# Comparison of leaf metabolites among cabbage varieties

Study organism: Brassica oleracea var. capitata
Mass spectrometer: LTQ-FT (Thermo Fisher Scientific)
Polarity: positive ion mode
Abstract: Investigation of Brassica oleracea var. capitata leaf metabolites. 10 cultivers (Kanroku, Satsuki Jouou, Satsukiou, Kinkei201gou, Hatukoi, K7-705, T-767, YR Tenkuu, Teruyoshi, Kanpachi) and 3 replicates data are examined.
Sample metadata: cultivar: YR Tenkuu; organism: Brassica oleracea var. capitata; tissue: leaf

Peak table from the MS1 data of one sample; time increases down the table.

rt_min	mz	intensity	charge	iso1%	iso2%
42.63	345.282	1.5e4	-	-	-
42.63	695.464	1.2e4	-	-	-
42.66	551.351	3.8e4	-	-	-
42.66	378.017	7.9e3	-	-	-
42.72	463.130	2.6e4	-	-	-
42.72	309.997	1.9e4	-	-	-
42.72	1218.774	1.1e4	-	-	-
42.72	235.185	9.2e3	-	-	-
42.72	223.533	7.3e3	-	-	-
42.75	253.086	1.7e4	-	-	-
42.75	612.208	9.7e3	-	-	-
42.75	376.051	6.3e3	-	-	-
42.79	308.000	2.6e4	-	-	-
42.79	1121.731	1.3e4	-	-	-
42.79	694.452	1.3e4	-	-	-
42.79	1118.764	1.1e4	-	-	-
42.82	223.535	8.9e3	-	-	-
42.82	378.018	7.9e3	-	-	-
42.82	633.375	7.9e3	-	-	-
42.82	1101.767	7.8e3	-	-	-
42.85	539.637	1.8e4	-	-	-
42.85	810.956	9.1e3	-	-	-
42.88	693.449	2.8e4	-	-	-
42.88	540.593	1.4e4	-	-	-
42.88	377.047	8.9e3	-	-	-
42.88	727.379	7.5e3	-	-	-
42.88	376.019	5.3e3	-	-	-
42.94	341.250	7.5e3	-	-	-
42.94	378.048	6.8e3	-	-	-
42.97	309.997	2.8e4	-	-	-
42.97	1124.722	2.1e4	-	-	-
42.97	610.212	7.7e3	-	-	-
42.97	224.185	7.6e3	-	-	-
43.01	382.029	2.8e4	-	-	-
43.01	253.086	1.3e4	-	-	-
43.01	269.809	1.0e4	-	-	-
43.01	540.927	8.3e3	-	-	-
43.04	339.345	1.4e4	-	-	-
43.04	381.041	5.4e3	-	-	-
43.10	812.419	9.4e3	-	-	-
43.10	702.212	6.2e3	-	-	-
43.16	253.086	1.2e4	-	-	-
43.16	1218.775	9.5e3	-	-	-
43.20	470.357	2.2e4	-	-	-
43.20	383.367	1.7e4	-	-	-
43.20	235.185	7.9e3	-	-	-
43.23	266.232	2.8e4	-	-	-
43.23	382.029	2.8e4	-	-	-
43.23	612.289	1.0e4	-	-	-
43.26	726.390	1.1e4	-	-	-
43.26	1118.764	1.1e4	-	-	-
43.26	1101.766	8.0e3	-	-	-
43.26	1139.576	6.6e3	-	-	-
43.29	377.046	1.0e4	-	-	-
43.29	376.051	7.9e3	-	-	-
43.32	327.271	1.8e4	-	-	-
43.32	307.997	8.4e3	-	-	-
43.32	391.283	7.7e3	-	-	-
43.35	551.853	2.5e4	-	-	-
43.35	376.021	1.4e4	-	-	-
43.35	345.281	9.7e3	-	-	-
43.39	338.341	3.2e4	-	-	-
43.39	379.044	1.1e4	-	-	-
43.39	1104.706	1.0e4	-	-	-
43.42	464.130	1.1e4	-	-	-
43.45	621.271	2.1e4	-	-	-
43.45	249.206	1.4e4	-	-	-
43.45	810.454	1.0e4	-	-	-
43.45	702.213	7.5e3	-	-	-
43.45	235.187	6.9e3	-	-	-
43.45	1120.666	6.3e3	-	-	-
43.48	551.351	3.4e4	-	-	-
43.48	223.537	7.9e3	-	-	-
43.48	811.880	6.2e3	-	-	-
43.48	469.339	5.5e3	-	-	-
43.51	380.040	2.0e4	-	-	-
43.54	731.449	1.2e4	-	-	-
43.54	783.571	9.3e3	-	-	-
43.58	610.212	7.2e3	-	-	-
43.58	381.026	6.1e3	-	-	-
43.61	266.232	3.0e4	-	-	-
43.61	269.809	1.0e4	-	-	-
43.61	1218.778	9.9e3	-	-	-
43.61	612.289	9.7e3	-	-	-
43.64	540.927	1.3e4	-	-	-
43.64	556.173	8.9e3	-	-	-
43.64	811.442	7.4e3	-	-	-
43.67	389.111	1.0e4	-	-	-
43.70	345.282	1.4e4	-	-	-
43.70	235.165	1.0e4	-	-	-
43.70	932.574	9.3e3	-	-	-
43.70	1140.573	9.2e3	-	-	-
43.70	307.994	6.4e3	-	-	-
43.70	343.266	4.6e3	-	-	-
43.74	493.117	1.2e4	-	-	-
43.77	383.367	1.6e4	-	-	-
43.77	601.350	1.2e4	-	-	-
43.77	694.453	1.1e4	-	-	-
43.77	611.300	5.8e3	-	-	-
43.80	381.035	3.7e4	-	-	-
